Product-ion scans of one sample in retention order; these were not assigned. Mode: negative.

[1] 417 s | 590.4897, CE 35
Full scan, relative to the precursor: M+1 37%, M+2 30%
78.977 21
100.988 19
185.124 21
261.815 18
297.192 21
308.700 21
354.781 20
418.956 20
590.489 100

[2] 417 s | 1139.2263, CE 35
115.920 91
158.974 100
172.935 27
341.018 30
566.475 34
898.747 34
978.935 34
1059.206 35
1104.377 33

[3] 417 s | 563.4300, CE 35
100.933 41
138.916 36
160.053 46
265.120 35
358.305 32
481.187 37
563.427 100

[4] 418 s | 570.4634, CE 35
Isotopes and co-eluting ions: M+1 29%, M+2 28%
152.013 20
156.949 17
385.143 17
391.233 47
392.234 100
413.278 18
524.331 66
561.841 19
563.734 19

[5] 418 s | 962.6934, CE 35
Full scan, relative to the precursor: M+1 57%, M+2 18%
134.040 3
172.888 4
215.820 4
330.861 4
452.044 5
593.035 4
673.341 4
676.756 5
706.453 19
962.693 100

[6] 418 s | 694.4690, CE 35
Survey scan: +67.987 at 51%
100.933 48
155.110 40
158.974 100
221.116 39
238.911 44
512.038 39
630.525 58
648.534 46
652.421 40
657.535 42

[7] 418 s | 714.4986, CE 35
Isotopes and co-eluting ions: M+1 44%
100.934 100
115.921 40
158.976 100
253.218 64
279.233 29
281.249 38
469.010 19
509.437 19
564.969 21
638.653 20

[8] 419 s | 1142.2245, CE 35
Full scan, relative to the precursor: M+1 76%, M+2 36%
115.920 69
124.159 71
150.816 61
152.887 67
154.114 62
174.931 76
330.777 75
505.137 100

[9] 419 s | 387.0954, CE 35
123.914 79
210.940 81
263.797 77
264.240 89
293.120 86
305.158 95
329.132 89
330.068 100

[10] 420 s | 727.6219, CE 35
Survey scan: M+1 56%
112.986 15
150.069 12
365.126 4
429.373 4
432.362 11
446.378 20
447.385 100
560.042 4
717.078 4
727.624 9

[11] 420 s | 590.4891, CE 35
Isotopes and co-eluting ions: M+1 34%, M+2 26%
135.955 42
205.134 45
220.792 46
397.021 38
422.707 44
590.490 100

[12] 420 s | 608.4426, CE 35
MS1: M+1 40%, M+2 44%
85.034 14
197.169 14
199.238 15
295.225 17
562.518 58
608.443 100

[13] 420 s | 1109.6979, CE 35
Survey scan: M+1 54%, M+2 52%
238.747 11
383.716 10
421.457 10
493.187 12
536.250 10
563.287 9
620.375 10
892.231 11
1029.698 46
1073.722 100

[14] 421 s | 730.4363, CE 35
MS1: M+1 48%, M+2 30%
100.933 13
158.975 10
462.288 35
463.290 50
552.338 11
553.341 55
594.384 14
595.388 53
598.744 8
685.438 100

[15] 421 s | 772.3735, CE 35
100.933 37
115.920 20
158.974 39
300.280 8
373.931 8
408.745 8
462.284 99
528.972 8
594.381 100
726.477 66

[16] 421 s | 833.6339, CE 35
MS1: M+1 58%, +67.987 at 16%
323.659 6
513.248 6
530.466 16
548.477 22
578.488 12
581.904 7
655.548 8
771.879 6
787.446 14
787.629 100

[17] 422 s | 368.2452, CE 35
144.823 18
224.076 58
244.735 17
266.013 19
268.065 17
295.013 18
296.097 58
324.092 100
335.736 18
351.672 18

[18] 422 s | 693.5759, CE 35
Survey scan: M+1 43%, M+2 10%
131.082 12
251.236 11
297.241 45
351.336 24
395.326 100
398.230 5
629.521 11
647.336 7
647.530 20
693.574 24

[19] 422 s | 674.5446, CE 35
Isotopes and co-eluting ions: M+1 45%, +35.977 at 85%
130.134 8
138.067 51
180.077 91
222.087 51
430.306 10
448.316 100
463.721 9
495.982 8
620.934 8
674.545 66

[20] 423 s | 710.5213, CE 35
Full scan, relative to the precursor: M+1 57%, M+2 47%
101.937 7
112.986 6
138.067 20
180.078 68
222.089 38
388.296 10
430.308 10
448.319 47
535.413 7
674.550 100

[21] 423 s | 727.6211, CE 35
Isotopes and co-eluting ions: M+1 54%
112.986 17
124.086 5
150.068 9
158.976 6
387.944 5
399.290 5
432.361 8
446.378 44
447.386 100
727.626 20

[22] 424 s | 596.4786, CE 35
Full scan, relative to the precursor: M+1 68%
101.102 79
112.985 87
168.181 94
279.312 100
293.089 89
307.110 99
320.005 99
391.829 94
395.252 96

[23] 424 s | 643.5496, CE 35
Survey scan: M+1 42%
114.863 29
114.868 30
123.850 27
337.226 37
465.273 56
507.318 100
513.326 32
527.661 32
580.183 29
597.367 100

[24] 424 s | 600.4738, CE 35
84.045 16
163.076 21
239.236 12
310.273 14
342.300 100
455.678 12
464.273 12
554.369 24
554.513 56
600.474 23

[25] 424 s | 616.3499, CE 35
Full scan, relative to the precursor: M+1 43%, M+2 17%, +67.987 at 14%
85.883 6
312.037 6
376.239 13
463.286 12
480.295 30
481.297 100
482.432 6
555.312 9
571.347 55
612.172 6

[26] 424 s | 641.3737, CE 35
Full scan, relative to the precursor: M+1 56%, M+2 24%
122.929 16
337.139 21
354.974 18
465.273 65
491.386 16
507.320 59
529.059 17
529.541 19
597.368 100

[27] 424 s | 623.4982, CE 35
90.102 90
101.913 83
111.130 75
298.298 97
311.918 83
326.921 100
330.331 98
409.678 96

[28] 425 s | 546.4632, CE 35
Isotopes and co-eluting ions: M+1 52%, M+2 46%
87.995 38
138.005 46
175.882 56
186.881 49
222.882 42
455.552 49
482.295 92
500.308 100
528.893 44

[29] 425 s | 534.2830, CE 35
82.966 83
124.114 98
266.219 87
300.849 95
302.988 93
323.346 83
336.145 100

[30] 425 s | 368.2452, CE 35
78.877 10
136.061 10
181.034 14
183.049 19
199.044 26
224.076 48
264.037 11
268.066 14
296.097 48
324.092 100

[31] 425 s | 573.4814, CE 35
139.146 65
153.980 67
164.926 100
199.893 71
253.809 71
306.721 77
497.109 67

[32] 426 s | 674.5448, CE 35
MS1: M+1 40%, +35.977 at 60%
138.066 43
162.066 9
180.077 100
222.087 67
388.294 9
421.946 8
448.316 75
526.888 8
532.650 8
674.544 60

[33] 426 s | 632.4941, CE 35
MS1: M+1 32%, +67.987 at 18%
134.984 11
135.878 15
212.988 11
239.218 11
343.797 12
441.289 11
454.100 12
500.380 11
586.489 49
632.497 100

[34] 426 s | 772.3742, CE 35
100.933 24
115.920 13
158.975 31
375.237 11
462.284 80
594.381 100
612.394 6
673.822 6
726.478 95
726.598 16

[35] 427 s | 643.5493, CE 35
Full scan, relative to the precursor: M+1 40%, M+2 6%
113.015 21
118.884 23
310.826 20
463.274 22
464.274 34
465.272 89
507.318 100
507.702 23
537.073 22
597.368 96

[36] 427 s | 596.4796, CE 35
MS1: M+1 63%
80.077 74
88.098 84
138.169 73
320.225 84
507.545 100
560.016 81

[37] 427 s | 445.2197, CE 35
68.995 40
91.973 4
104.953 7
112.985 100
182.072 4
184.008 4
279.872 4

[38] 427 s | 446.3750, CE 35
68.995 43
75.902 19
112.985 100
151.145 21
174.955 29
179.036 18
224.042 20

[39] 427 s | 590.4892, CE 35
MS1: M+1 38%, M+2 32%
129.824 87
273.145 81
328.383 79
351.865 100
441.873 75

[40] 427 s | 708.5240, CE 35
140.865 93
195.195 96
231.769 100
314.159 86

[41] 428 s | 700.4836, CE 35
112.985 65
309.383 28
347.851 26
350.698 30
379.079 31
390.243 30
480.297 37
522.347 86
654.443 100
700.484 39

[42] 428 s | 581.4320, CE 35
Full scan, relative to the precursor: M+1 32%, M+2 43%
117.863 15
132.900 13
233.103 14
279.746 15
286.183 14
331.863 14
581.431 100

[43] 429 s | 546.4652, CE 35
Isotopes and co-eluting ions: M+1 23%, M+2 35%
262.141 41
363.298 45
482.296 51
485.907 46
500.305 100

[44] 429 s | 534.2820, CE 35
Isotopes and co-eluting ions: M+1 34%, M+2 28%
91.100 83
307.360 87
393.901 100

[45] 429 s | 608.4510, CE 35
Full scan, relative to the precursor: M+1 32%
277.184 70
303.054 77
394.394 76
562.515 100
573.821 76

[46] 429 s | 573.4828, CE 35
132.909 65
164.926 81
174.955 100
335.098 56
463.910 57
527.337 81

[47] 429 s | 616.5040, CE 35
375.237 14
462.284 12
480.295 100
480.335 4
552.336 4
554.314 6
570.344 64

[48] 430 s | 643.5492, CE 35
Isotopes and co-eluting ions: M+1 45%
96.960 34
222.170 19
269.285 21
324.654 25
463.271 20
465.272 72
506.321 28
507.320 67
596.368 18
597.368 100

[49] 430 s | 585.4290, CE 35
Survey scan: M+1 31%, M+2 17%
97.087 1
101.007 1
114.931 1
139.006 2
208.075 1
410.295 1
585.429 100

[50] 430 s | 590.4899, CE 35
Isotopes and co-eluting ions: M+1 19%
81.857 7
86.924 9
87.293 8
95.173 10
116.222 9
129.351 10
173.403 100
173.413 25
491.518 11
590.487 21

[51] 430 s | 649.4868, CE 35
102.956 100
342.783 59
501.562 63
598.162 59

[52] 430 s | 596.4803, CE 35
83.561 13
87.056 10
106.477 15
112.583 12
115.699 11
166.219 11
173.403 100
173.412 16
197.663 10
204.617 11

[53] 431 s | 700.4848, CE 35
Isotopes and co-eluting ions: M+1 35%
112.986 64
161.098 35
189.129 34
243.999 35
266.154 33
310.271 35
311.075 39
480.298 40
522.346 100
654.444 59

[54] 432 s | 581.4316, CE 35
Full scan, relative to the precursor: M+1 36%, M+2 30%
135.830 10
174.955 100
178.910 9
242.942 56
310.929 23
315.062 16
378.921 10
405.111 16
454.994 10
537.208 16

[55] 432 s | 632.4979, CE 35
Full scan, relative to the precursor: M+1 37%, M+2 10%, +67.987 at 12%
89.018 5
256.236 5
293.309 5
295.290 5
299.278 5
505.487 6
547.088 5
564.468 6
586.493 40
632.499 100

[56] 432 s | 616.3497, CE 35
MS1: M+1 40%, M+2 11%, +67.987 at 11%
205.033 7
375.237 15
376.240 10
435.300 8
463.288 15
480.295 30
481.297 100
555.314 10
571.347 79
599.555 8

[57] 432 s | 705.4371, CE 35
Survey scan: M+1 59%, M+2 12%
82.896 11
100.934 79
101.952 10
115.921 41
128.976 10
158.976 100
241.254 12
436.508 12
465.680 13
530.030 11

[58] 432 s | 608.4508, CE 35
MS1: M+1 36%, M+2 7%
80.056 31
86.990 33
99.900 35
144.855 32
166.153 32
441.423 41
562.519 100

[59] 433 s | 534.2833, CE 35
112.941 80
270.215 83
281.194 94
293.743 79
313.923 81
357.129 94
362.245 89
424.816 100

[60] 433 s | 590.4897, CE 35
142.968 85
154.956 88
305.694 100
356.224 85
520.671 84
526.214 91
542.601 88

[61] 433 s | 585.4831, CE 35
111.842 24
132.074 26
137.994 24
139.006 80
159.837 27
386.416 25
417.771 28
471.061 25
473.011 24
567.419 100

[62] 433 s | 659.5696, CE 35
112.985 67
158.975 6
375.238 9
376.239 16
462.285 5
463.287 16
480.295 36
481.297 100
595.384 5
613.394 86

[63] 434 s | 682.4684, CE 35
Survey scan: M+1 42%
92.114 13
100.933 81
112.985 21
115.920 44
124.168 14
158.974 100
182.966 12
439.796 12
495.477 21
641.362 18

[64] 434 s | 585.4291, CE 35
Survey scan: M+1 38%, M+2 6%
83.973 23
114.077 23
291.973 21
295.334 22
540.352 47
540.497 100
568.422 28

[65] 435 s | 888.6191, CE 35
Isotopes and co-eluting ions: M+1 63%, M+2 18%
96.959 5
96.962 1
124.126 1
166.065 1
284.079 1
344.812 1
364.737 1
438.964 1
452.969 1
888.619 100

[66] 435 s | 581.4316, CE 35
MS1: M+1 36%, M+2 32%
84.923 3
126.014 4
133.008 3
184.960 4
433.931 4
463.870 4
535.490 4
548.103 3
575.321 4
581.432 100

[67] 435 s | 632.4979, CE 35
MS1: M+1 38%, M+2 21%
153.815 15
178.137 13
255.232 26
256.235 29
408.439 14
496.480 52
548.117 14
564.467 69
586.489 46
632.498 100

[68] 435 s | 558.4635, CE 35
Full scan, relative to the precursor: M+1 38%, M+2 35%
72.920 79
239.253 81
265.305 81
278.761 78
310.068 86
322.695 79
404.080 86
468.004 87
514.689 88
554.660 100

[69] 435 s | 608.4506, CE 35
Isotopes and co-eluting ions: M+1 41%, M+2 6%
120.874 34
185.179 34
188.808 33
275.315 38
295.226 44
308.291 34
337.163 56
338.166 53
545.491 54
562.519 100

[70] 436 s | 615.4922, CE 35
82.000 10
84.045 20
145.038 9
295.282 12
310.273 11
342.300 62
343.303 73
356.316 29
357.319 34
569.532 100

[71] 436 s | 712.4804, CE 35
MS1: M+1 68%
93.081 21
100.934 97
109.856 24
115.921 70
158.976 100
304.914 28
311.754 21
439.423 22
530.905 23
685.942 22

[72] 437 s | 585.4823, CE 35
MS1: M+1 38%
112.056 38
139.006 100
161.917 45
375.948 41

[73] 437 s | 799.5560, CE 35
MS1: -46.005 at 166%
154.135 5
237.809 5
283.756 6
310.698 5
371.045 6
574.518 19
592.529 8
690.227 6
753.930 6
754.581 100

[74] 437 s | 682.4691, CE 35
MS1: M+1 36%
100.933 100
112.985 36
115.920 61
158.974 100
255.232 12
375.724 9
387.978 9
405.705 9
495.475 15
664.156 9

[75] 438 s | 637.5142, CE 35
112.985 100
178.102 27
237.274 30
307.340 30
335.266 32
552.498 61

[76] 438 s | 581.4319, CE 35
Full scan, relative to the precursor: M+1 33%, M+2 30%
125.967 20
139.069 21
171.212 20
209.151 16
309.206 18
581.432 100

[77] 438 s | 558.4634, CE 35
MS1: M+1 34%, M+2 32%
81.055 77
117.040 86
181.010 73
181.963 87
202.016 76
293.876 78
302.677 91
499.805 83
522.493 100

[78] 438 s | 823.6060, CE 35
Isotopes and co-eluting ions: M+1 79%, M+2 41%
285.332 11
286.743 11
363.696 11
475.913 11
497.360 11
544.481 37
562.492 43
777.535 19
787.629 100
823.603 80

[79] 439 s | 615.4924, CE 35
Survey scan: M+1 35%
95.873 16
159.998 15
164.837 17
342.300 56
343.303 77
357.319 42
380.175 16
405.380 17
569.533 100

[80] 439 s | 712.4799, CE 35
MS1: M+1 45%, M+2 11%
100.934 92
115.921 77
158.976 100
176.001 14
288.777 14
476.075 13
657.000 14
663.165 12
666.572 13
700.097 14

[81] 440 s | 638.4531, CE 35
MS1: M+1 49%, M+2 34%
143.083 13
188.901 14
377.094 14
429.259 14
441.086 12
524.282 16
593.427 16
638.454 100

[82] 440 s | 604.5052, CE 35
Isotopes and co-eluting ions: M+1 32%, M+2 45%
103.919 41
113.915 42
461.100 41
476.893 57
480.242 43
496.406 48
604.506 100

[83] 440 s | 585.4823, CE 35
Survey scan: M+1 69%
75.941 32
89.884 28
93.098 31
94.041 33
96.959 39
139.006 100
269.328 39
276.069 35
288.231 34
304.284 39

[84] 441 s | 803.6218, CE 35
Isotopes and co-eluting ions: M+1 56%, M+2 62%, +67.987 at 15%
103.929 16
130.096 22
159.798 22
243.982 24
400.767 26
500.412 29
503.544 28
555.439 26
757.611 100
788.825 29

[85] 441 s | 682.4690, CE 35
100.933 100
112.985 83
122.052 57
158.974 55
252.963 59
314.972 58
371.818 56
446.234 59

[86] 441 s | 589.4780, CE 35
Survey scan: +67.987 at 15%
112.985 71
248.898 37
255.232 51
281.247 68
316.946 24
384.872 28
521.493 92
525.430 60
574.404 40
589.478 100

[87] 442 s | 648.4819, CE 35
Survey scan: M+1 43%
112.985 7
120.042 5
409.285 4
467.423 20
480.296 10
504.202 5
526.461 31
570.451 100
612.389 10
648.483 13

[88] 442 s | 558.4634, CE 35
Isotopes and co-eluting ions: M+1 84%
73.068 68
143.013 70
146.185 66
172.979 72
329.348 68
334.910 78
398.686 76
482.260 83
558.459 100

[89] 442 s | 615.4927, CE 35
133.099 31
211.063 34
342.300 52
343.303 100
513.006 35
547.505 35
569.531 95
571.670 32
615.493 68

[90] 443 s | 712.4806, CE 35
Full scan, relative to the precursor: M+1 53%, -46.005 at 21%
87.916 48
100.934 100
101.102 54
115.921 83
127.895 59
158.975 87
323.984 56
403.966 56
592.477 55

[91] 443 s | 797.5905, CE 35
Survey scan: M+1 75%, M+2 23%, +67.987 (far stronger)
158.867 4
162.946 4
192.905 5
210.064 5
385.117 5
387.130 5
574.518 23
650.565 6
675.549 6
754.581 100

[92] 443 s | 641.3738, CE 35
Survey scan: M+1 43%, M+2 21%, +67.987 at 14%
145.879 20
157.180 20
308.361 21
465.273 65
506.320 28
507.319 78
597.369 100

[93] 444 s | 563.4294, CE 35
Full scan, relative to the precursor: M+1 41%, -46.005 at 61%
100.933 39
115.920 29
143.068 20
158.975 47
332.942 20
447.385 21
529.762 23
536.397 20
539.242 22
563.428 100

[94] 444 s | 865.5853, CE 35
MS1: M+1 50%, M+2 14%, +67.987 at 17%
255.231 83
256.235 49
323.097 100
324.099 25
477.467 11
478.467 15
579.335 27
580.340 32
742.055 10
820.583 27

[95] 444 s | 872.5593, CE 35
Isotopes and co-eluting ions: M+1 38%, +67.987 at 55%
99.086 29
112.985 100
143.836 35
229.165 45
390.120 47
412.328 52
423.866 58
736.721 57

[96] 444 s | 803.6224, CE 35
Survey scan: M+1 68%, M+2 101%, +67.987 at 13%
87.006 32
100.933 54
109.893 35
115.018 32
127.060 40
157.902 50
158.974 51
295.262 100
757.620 78
769.343 68

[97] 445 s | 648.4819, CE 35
112.985 25
181.928 23
245.732 25
251.288 25
347.761 26
480.293 40
570.451 100
612.394 27

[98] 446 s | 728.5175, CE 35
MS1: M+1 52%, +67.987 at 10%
100.934 66
115.921 30
158.976 66
253.218 28
267.234 100
281.249 66
295.265 38
446.377 39
447.381 81
728.526 94

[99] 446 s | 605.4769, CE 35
77.874 12
89.954 15
100.933 99
115.920 66
158.975 100
275.816 12
314.234 12
338.814 11
533.211 13
543.464 12

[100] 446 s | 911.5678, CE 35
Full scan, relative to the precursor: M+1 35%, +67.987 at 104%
115.940 65
141.021 63
142.029 62
209.090 73
245.831 89
247.106 80
279.860 100
337.866 84
371.856 79
487.137 86

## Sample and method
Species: Homo sapiens
Mass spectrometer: Obitrap ID-X Tribrid
Study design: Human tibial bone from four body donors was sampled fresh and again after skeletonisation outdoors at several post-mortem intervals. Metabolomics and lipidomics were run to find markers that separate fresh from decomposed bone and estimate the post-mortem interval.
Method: HILIC, negative ESI, metabolomics
Time: 219 days post-mortem
Material: tibial bone
Clinical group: deceased body donor
Decomposition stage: Skeletonised
Study: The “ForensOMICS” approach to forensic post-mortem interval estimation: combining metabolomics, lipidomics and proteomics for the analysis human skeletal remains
